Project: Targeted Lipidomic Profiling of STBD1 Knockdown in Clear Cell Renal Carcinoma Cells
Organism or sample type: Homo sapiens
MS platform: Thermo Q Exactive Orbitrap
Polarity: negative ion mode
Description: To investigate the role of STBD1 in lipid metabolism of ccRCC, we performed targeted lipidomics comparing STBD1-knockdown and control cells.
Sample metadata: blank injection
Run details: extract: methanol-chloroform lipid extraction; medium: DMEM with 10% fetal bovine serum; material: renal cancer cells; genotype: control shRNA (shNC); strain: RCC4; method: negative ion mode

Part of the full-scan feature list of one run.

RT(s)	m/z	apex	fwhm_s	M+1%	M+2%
220	356.2635	1.5e4	9	30	-
221	299.2595	3.2e4	22	-	-
221	403.2647	3.2e4	9	26	-
225	441.2037	3.6e4	12	-	-
225	551.3807	1.9e4	10	41	-
225	210.9494	1.2e4	14	-	-
225	314.2426	1.0e4	10	-	-
226	437.3046	1.5e4	10	-	-
226	447.3335	1.5e4	12	-	-
231	736.8295	1.4e4	19	-	-
231	448.8608	1.3e4	33	-	-
231	442.2071	1.1e4	10	-	-
231	352.9120	1.0e4	27	-	-
231	309.1713	1.0e4	18	-	-
232	514.1336	2.8e4	11	36	-
232	326.9038	2.5e4	14	-	-
232	375.8782	2.5e4	14	-	-
232	372.9019	2.1e4	16	-	-
232	384.8627	2.1e4	12	-	-
232	466.8744	1.9e4	28	-	-
232	424.9110	1.7e4	16	-	-
232	398.1617	1.5e4	10	-	-
232	563.8344	1.4e4	14	-	-
232	260.8738	1.4e4	26	-	-
232	344.1357	1.3e4	8	-	-
232	506.8621	1.1e4	37	-	-
232	734.8299	1.1e4	31	-	-
232	250.9815	1.0e4	40	-	-
232	205.9880	1.0e4	13	-	-
234	396.8914	8.1e4	21	-	-
234	353.1640	7.1e4	11	25	-
234	371.1535	6.8e4	11	-	-
234	239.9029	5.6e4	11	-	-
234	390.1276	5.4e4	11	-	-
234	354.1506	5.0e4	8	-	-
234	440.8896	4.1e4	19	-	-
234	231.9315	4.0e4	13	-	-
234	236.1052	3.8e4	13	-	-
234	304.9145	3.7e4	16	-	-
234	576.8641	3.6e4	13	-	-
